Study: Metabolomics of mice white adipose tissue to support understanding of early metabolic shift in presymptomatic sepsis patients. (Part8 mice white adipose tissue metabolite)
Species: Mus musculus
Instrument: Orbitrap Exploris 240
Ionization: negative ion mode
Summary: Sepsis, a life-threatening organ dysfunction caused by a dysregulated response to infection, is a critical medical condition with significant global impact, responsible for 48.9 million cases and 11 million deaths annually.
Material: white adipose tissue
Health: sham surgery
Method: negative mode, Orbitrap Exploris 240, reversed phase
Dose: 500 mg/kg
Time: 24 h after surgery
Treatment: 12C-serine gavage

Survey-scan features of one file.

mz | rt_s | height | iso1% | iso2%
102.949 | 668 | 4.3e5 | - | -
100.934 | 669 | 1.0e6 | - | -
100.934 | 681 | 1.1e6 | - | -
68.996 | 684 | 1.1e6 | - | -
100.934 | 686 | 1.8e6 | - | -
119.908 | 686 | 2.4e5 | - | -
68.996 | 692 | 1.2e6 | - | -
68.996 | 694 | 1.1e6 | - | -
100.934 | 696 | 2.0e6 | - | -
125.873 | 696 | 1.6e6 | - | -
68.996 | 699 | 1.1e6 | - | -
223.901 | 707 | 1.5e5 | - | -
137.899 | 707 | 8.9e5 | 3 | -
102.949 | 708 | 4.0e5 | - | -
68.996 | 714 | 1.0e6 | - | -
68.996 | 722 | 1.1e6 | - | -
68.996 | 740 | 1.1e6 | - | -
100.934 | 755 | 1.8e6 | - | -
68.996 | 757 | 1.0e6 | - | -
68.996 | 761 | 1.1e6 | - | -
100.934 | 767 | 2.3e6 | - | -
68.996 | 781 | 1.1e6 | - | -
464.164 | 781 | 2.1e5 | 23 | 32
454.135 | 781 | 2.0e5 | 29 | 72
68.996 | 794 | 1.1e6 | - | -
68.996 | 800 | 1.0e6 | - | -
68.996 | 805 | 1.0e6 | - | -
68.996 | 815 | 1.0e6 | - | -
68.996 | 823 | 1.1e6 | - | -
123.902 | 824 | 2.7e5 | - | -
200.859 | 826 | 1.5e5 | - | -
68.996 | 829 | 9.6e5 | - | -
68.996 | 831 | 1.0e6 | - | -
68.996 | 840 | 1.0e6 | - | -
125.873 | 846 | 1.6e6 | - | -
68.996 | 865 | 1.3e6 | - | -
412.192 | 865 | 5.6e5 | 34 | -
425.170 | 865 | 1.6e5 | 32 | -
474.193 | 867 | 3.1e5 | 25 | -
464.164 | 867 | 2.2e5 | 22 | 30
454.135 | 867 | 1.6e5 | - | -
460.213 | 868 | 1.7e5 | 33 | -
68.996 | 892 | 1.1e6 | - | -
68.996 | 894 | 1.1e6 | - | -
